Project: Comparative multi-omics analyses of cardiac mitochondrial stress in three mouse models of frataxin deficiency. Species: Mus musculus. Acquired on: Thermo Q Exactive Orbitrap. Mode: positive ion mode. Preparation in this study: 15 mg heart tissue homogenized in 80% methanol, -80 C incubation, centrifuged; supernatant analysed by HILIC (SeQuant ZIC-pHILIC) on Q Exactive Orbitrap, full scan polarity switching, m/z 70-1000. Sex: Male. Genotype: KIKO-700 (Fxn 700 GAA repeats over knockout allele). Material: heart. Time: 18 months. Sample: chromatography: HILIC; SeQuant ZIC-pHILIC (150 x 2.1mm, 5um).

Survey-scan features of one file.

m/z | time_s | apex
152.082 | 556 | 5.7e4
171.138 | 556 | 5.7e4
211.996 | 556 | 4.9e4
164.144 | 556 | 4.4e4
759.222 | 556 | 4.0e4
180.102 | 556 | 3.7e4
201.124 | 556 | 3.7e4
145.097 | 556 | 3.7e4
147.092 | 556 | 3.4e4
147.113 | 556 | 3.0e4
84.081 | 558 | 8.4e4
302.095 | 558 | 7.5e4
102.066 | 558 | 5.7e4
160.097 | 558 | 4.9e4
219.145 | 558 | 4.4e4
340.054 | 558 | 4.4e4
218.103 | 558 | 4.1e4
205.127 | 558 | 3.6e4
259.191 | 558 | 3.3e4
127.123 | 558 | 2.9e4
160.181 | 558 | 2.8e4
203.126 | 558 | 2.8e4
685.203 | 558 | 2.6e4
196.035 | 558 | 2.6e4
109.076 | 559 | 1.7e5
176.139 | 559 | 9.8e4
165.114 | 559 | 7.0e4
195.123 | 559 | 6.7e4
417.150 | 559 | 6.1e4
172.119 | 559 | 4.8e4
227.223 | 559 | 4.3e4
163.050 | 559 | 4.3e4
129.139 | 559 | 3.9e4
127.100 | 559 | 3.4e4
248.149 | 559 | 3.2e4
103.131 | 559 | 3.2e4
153.139 | 559 | 3.1e4
181.036 | 559 | 2.9e4
141.102 | 559 | 2.7e4
165.102 | 559 | 2.6e4
188.092 | 559 | 2.5e4
203.015 | 560 | 1.1e5
197.090 | 560 | 9.5e4
318.072 | 560 | 5.8e4
172.097 | 560 | 4.2e4
277.089 | 560 | 3.6e4
386.240 | 560 | 2.8e4
201.027 | 560 | 2.5e4
255.155 | 562 | 2.0e5
277.137 | 562 | 7.4e4
161.071 | 562 | 5.9e4
162.088 | 562 | 4.1e4
195.106 | 562 | 4.0e4
168.123 | 562 | 3.9e4
240.066 | 562 | 3.8e4
225.196 | 562 | 3.6e4
241.155 | 562 | 3.3e4
254.997 | 562 | 3.3e4
361.004 | 562 | 3.3e4
198.168 | 562 | 3.1e4
145.134 | 562 | 3.0e4
165.066 | 562 | 2.8e4
192.087 | 564 | 8.8e4
282.068 | 564 | 5.1e4
218.034 | 564 | 2.5e4
168.052 | 564 | 2.5e4
127.106 | 565 | 1.6e5
205.068 | 565 | 9.3e4
117.066 | 565 | 7.6e4
298.046 | 565 | 7.2e4
239.019 | 565 | 5.5e4
281.030 | 565 | 4.6e4
297.007 | 565 | 3.1e4
404.149 | 565 | 2.8e4
303.036 | 565 | 2.6e4
162.106 | 565 | 2.5e4
284.134 | 567 | 2.0e5
258.110 | 567 | 1.8e5
122.547 | 567 | 5.1e4
179.995 | 567 | 4.5e4
231.098 | 567 | 4.1e4
281.055 | 567 | 4.0e4
279.001 | 567 | 3.8e4
308.091 | 567 | 2.8e4
181.037 | 567 | 2.8e4
136.039 | 567 | 2.7e4
134.118 | 568 | 1.3e5
127.050 | 568 | 1.1e5
150.113 | 568 | 4.8e4
422.159 | 568 | 3.9e4
140.071 | 568 | 3.3e4
322.161 | 568 | 2.9e4
175.144 | 568 | 2.6e4
191.103 | 568 | 2.5e4
174.113 | 569 | 8.0e4
170.048 | 569 | 6.1e4
180.978 | 569 | 5.1e4
306.116 | 569 | 4.3e4
128.082 | 569 | 3.7e4
265.077 | 569 | 3.6e4
80.948 | 569 | 3.5e4
297.991 | 569 | 3.3e4
172.133 | 569 | 2.7e4
385.129 | 571 | 1.2e5
210.043 | 571 | 8.2e4
193.002 | 571 | 2.5e4
128.954 | 572 | 2.1e5
115.095 | 572 | 6.7e4
203.139 | 572 | 6.1e4
142.948 | 572 | 3.2e4
198.043 | 572 | 3.0e4
280.092 | 572 | 2.8e4
204.110 | 573 | 4.5e4
344.985 | 573 | 3.4e4
99.055 | 575 | 6.5e4
143.082 | 575 | 6.3e4
280.139 | 575 | 3.2e4
207.124 | 575 | 3.1e4
123.092 | 575 | 3.0e4
114.062 | 575 | 2.7e4
252.144 | 576 | 3.1e5
183.044 | 576 | 2.4e5
131.118 | 576 | 6.4e4
288.192 | 576 | 4.9e4
134.071 | 576 | 3.7e4
177.087 | 576 | 3.4e4
114.070 | 576 | 2.8e4
276.144 | 577 | 3.4e5
262.982 | 577 | 1.5e5
88.076 | 577 | 1.4e5
206.028 | 577 | 1.2e5
227.007 | 577 | 6.2e4
188.035 | 577 | 5.7e4
206.102 | 577 | 5.6e4
162.076 | 577 | 4.6e4
143.118 | 577 | 3.6e4
148.994 | 577 | 3.4e4
250.051 | 577 | 3.3e4
223.009 | 577 | 3.2e4
210.017 | 579 | 3.9e4
379.994 | 579 | 3.5e4
238.987 | 579 | 2.8e4
338.968 | 579 | 2.8e4
166.054 | 580 | 3.3e5
103.087 | 580 | 6.7e4
174.088 | 580 | 4.2e4
111.092 | 580 | 3.8e4
138.022 | 580 | 3.6e4
75.055 | 580 | 2.8e4
219.041 | 581 | 1.4e5
148.097 | 581 | 9.7e4
241.023 | 581 | 6.9e4
247.140 | 581 | 6.2e4
199.055 | 581 | 2.5e4
264.133 | 583 | 6.9e4
276.063 | 583 | 5.0e4
100.039 | 583 | 4.1e4
142.086 | 583 | 4.0e4
290.160 | 583 | 3.9e4
237.054 | 583 | 2.9e4
276.033 | 583 | 2.8e4
155.118 | 583 | 2.5e4
254.081 | 584 | 1.9e5
304.008 | 584 | 3.2e4
156.138 | 584 | 3.1e4
199.108 | 584 | 3.0e4
318.080 | 584 | 2.8e4
140.045 | 584 | 2.6e4
210.097 | 585 | 3.0e5
808.148 | 585 | 1.4e5
263.061 | 585 | 6.8e4
320.065 | 585 | 5.4e4
824.112 | 585 | 4.5e4
830.128 | 585 | 4.4e4
369.225 | 585 | 4.3e4
420.332 | 585 | 2.9e4
151.050 | 585 | 2.9e4
332.147 | 585 | 2.6e4
416.374 | 585 | 2.5e4
124.087 | 586 | 3.3e5
276.192 | 586 | 2.9e5
230.140 | 586 | 9.9e4
166.098 | 586 | 5.3e4
372.084 | 586 | 4.8e4
220.071 | 586 | 3.9e4
180.066 | 586 | 3.7e4
348.070 | 586 | 3.6e4
172.170 | 586 | 3.5e4
107.070 | 586 | 2.7e4
277.076 | 588 | 1.1e5
248.170 | 588 | 9.2e4
356.078 | 588 | 8.7e4
340.101 | 588 | 7.4e4
140.082 | 588 | 6.1e4
72.055 | 588 | 5.7e4
198.113 | 588 | 5.3e4
140.071 | 588 | 4.4e4
239.139 | 588 | 4.0e4
153.102 | 588 | 4.0e4
186.034 | 588 | 4.0e4
181.097 | 588 | 3.5e4
176.041 | 589 | 3.7e5
307.110 | 589 | 2.3e5
350.102 | 589 | 2.2e5
296.066 | 589 | 1.1e5
293.053 | 589 | 1.1e5
307.098 | 589 | 1.0e5
151.087 | 589 | 7.8e4
542.232 | 590 | 3.4e5
411.162 | 590 | 2.0e5
432.162 | 590 | 1.7e5
438.180 | 590 | 1.3e5
139.123 | 590 | 1.1e5
515.214 | 590 | 9.8e4
342.120 | 590 | 9.6e4
169.080 | 590 | 8.2e4
164.071 | 590 | 6.4e4
177.066 | 590 | 5.6e4
301.094 | 590 | 5.1e4
563.233 | 591 | 1.9e5
184.073 | 591 | 1.9e5
361.115 | 591 | 1.7e5
547.253 | 591 | 1.7e5
79.029 | 591 | 1.4e5
258.099 | 591 | 1.4e5
286.132 | 591 | 1.2e5
179.064 | 591 | 1.1e5
237.083 | 591 | 9.9e4
186.185 | 591 | 9.3e4
213.160 | 591 | 7.7e4
221.019 | 591 | 7.0e4
212.034 | 591 | 6.7e4
177.075 | 593 | 2.2e5
416.185 | 593 | 1.7e5
694.302 | 593 | 9.7e4
733.378 | 593 | 8.1e4
547.269 | 594 | 2.8e5
159.113 | 594 | 1.7e5
520.250 | 595 | 3.2e5
72.055 | 595 | 2.7e5
132.105 | 595 | 1.8e5
806.397 | 595 | 1.3e5
259.107 | 595 | 7.4e4
740.862 | 595 | 5.1e4
271.071 | 596 | 3.4e5
87.055 | 596 | 1.1e5
94.053 | 596 | 4.3e4
918.996 | 598 | 3.5e5
255.094 | 598 | 3.4e5
132.446 | 598 | 2.8e5
929.482 | 598 | 1.4e5
72.055 | 599 | 3.6e5
852.960 | 599 | 3.3e5
798.914 | 599 | 1.9e5
667.340 | 599 | 4.4e4
787.926 | 600 | 2.6e5
126.055 | 600 | 2.0e5
230.045 | 600 | 1.9e5
578.416 | 600 | 1.5e5
185.165 | 600 | 1.5e5
806.898 | 600 | 7.1e4
168.077 | 601 | 1.9e5
864.449 | 601 | 1.9e5
214.067 | 601 | 1.8e5
741.363 | 601 | 4.9e4
984.029 | 602 | 3.0e5
114.062 | 602 | 2.6e5
263.119 | 602 | 1.0e5
147.077 | 604 | 1.8e5
245.136 | 604 | 1.7e5
166.086 | 605 | 1.6e5
853.960 | 605 | 1.4e5
231.094 | 605 | 6.1e4
740.864 | 605 | 4.0e4
132.037 | 606 | 2.9e5
863.949 | 606 | 2.2e5
395.219 | 606 | 1.5e5
995.019 | 606 | 5.7e4
544.258 | 606 | 4.9e4
137.065 | 607 | 1.8e5
127.032 | 607 | 1.4e5
152.071 | 607 | 1.3e5
179.064 | 607 | 1.0e5
74.060 | 608 | 3.3e5
754.373 | 608 | 2.4e5
184.090 | 608 | 2.0e5
798.415 | 608 | 1.9e5
376.176 | 608 | 1.8e5
679.340 | 608 | 1.5e5
228.232 | 608 | 1.4e5
623.304 | 608 | 1.4e5
609.794 | 608 | 8.7e4
127.087 | 608 | 7.5e4
102.066 | 610 | 1.8e5
743.871 | 610 | 1.2e5
325.154 | 610 | 9.1e4
136.075 | 610 | 8.0e4
605.303 | 610 | 3.9e4
112.051 | 611 | 2.8e5
262.141 | 611 | 1.7e5
126.066 | 611 | 1.1e5
91.052 | 611 | 7.5e4
116.107 | 611 | 6.8e4
776.355 | 611 | 4.0e4
190.130 | 612 | 3.4e5
645.286 | 612 | 1.1e5
514.217 | 612 | 1.0e5
140.034 | 612 | 8.2e4
373.322 | 612 | 3.7e4
383.147 | 613 | 2.9e5
170.033 | 613 | 2.5e5
307.110 | 613 | 1.3e5
199.181 | 613 | 1.3e5
438.180 | 613 | 8.1e4
201.117 | 613 | 8.1e4
496.216 | 613 | 7.3e4
115.095 | 613 | 7.0e4
188.102 | 613 | 6.3e4
259.191 | 613 | 6.1e4
182.081 | 613 | 6.0e4
118.065 | 613 | 4.8e4
300.098 | 613 | 3.2e4
284.120 | 613 | 2.9e4
176.041 | 615 | 2.7e5
132.095 | 615 | 2.3e5
200.041 | 615 | 2.1e5
180.045 | 615 | 1.3e5
287.146 | 615 | 1.3e5
169.080 | 615 | 8.1e4
229.050 | 615 | 7.0e4
247.129 | 615 | 6.9e4
684.203 | 615 | 6.7e4
238.067 | 615 | 5.7e4
760.220 | 615 | 2.8e4
234.077 | 616 | 1.8e5
400.109 | 616 | 1.4e5
173.021 | 616 | 1.4e5
213.072 | 616 | 1.2e5
272.017 | 616 | 1.0e5
100.051 | 616 | 1.0e5
248.170 | 616 | 9.1e4
164.030 | 616 | 8.7e4
102.091 | 616 | 8.4e4
336.105 | 616 | 7.9e4
183.062 | 616 | 7.2e4
86.071 | 616 | 6.5e4
166.098 | 616 | 6.4e4
481.166 | 616 | 5.4e4
177.066 | 616 | 5.3e4
164.144 | 616 | 5.1e4
110.071 | 617 | 3.1e5
291.022 | 617 | 2.9e5
104.107 | 617 | 2.8e5
146.165 | 617 | 2.6e5
105.042 | 617 | 2.6e5
140.011 | 617 | 2.2e5
229.155 | 617 | 2.0e5
215.223 | 617 | 1.7e5
139.018 | 617 | 1.5e5
180.087 | 617 | 1.4e5
230.027 | 617 | 1.3e5
125.107 | 617 | 1.2e5
156.072 | 617 | 1.2e5
203.223 | 617 | 9.5e4
129.102 | 617 | 9.5e4
228.054 | 617 | 8.5e4
97.076 | 617 | 7.9e4
98.984 | 617 | 7.7e4
268.052 | 617 | 7.4e4
177.124 | 617 | 7.2e4
152.057 | 617 | 6.8e4
148.078 | 617 | 6.7e4
185.022 | 617 | 6.4e4
354.285 | 617 | 6.4e4
109.076 | 617 | 6.2e4
135.055 | 617 | 6.1e4
258.076 | 617 | 5.6e4
114.058 | 617 | 5.6e4
184.073 | 617 | 5.4e4
241.228 | 617 | 5.4e4
168.066 | 617 | 4.6e4
203.126 | 617 | 4.2e4
181.097 | 617 | 4.2e4
239.139 | 617 | 4.1e4
169.986 | 618 | 2.4e5
162.076 | 618 | 1.6e5
356.078 | 618 | 1.4e5
227.125 | 618 | 1.3e5
160.133 | 618 | 1.2e5
114.074 | 618 | 7.8e4
207.078 | 618 | 7.1e4
164.067 | 618 | 7.0e4
153.033 | 618 | 5.8e4
124.076 | 618 | 5.8e4
666.132 | 618 | 5.5e4
157.097 | 618 | 4.7e4
348.070 | 618 | 4.5e4
199.108 | 618 | 4.4e4
160.097 | 618 | 4.0e4
172.097 | 618 | 3.6e4
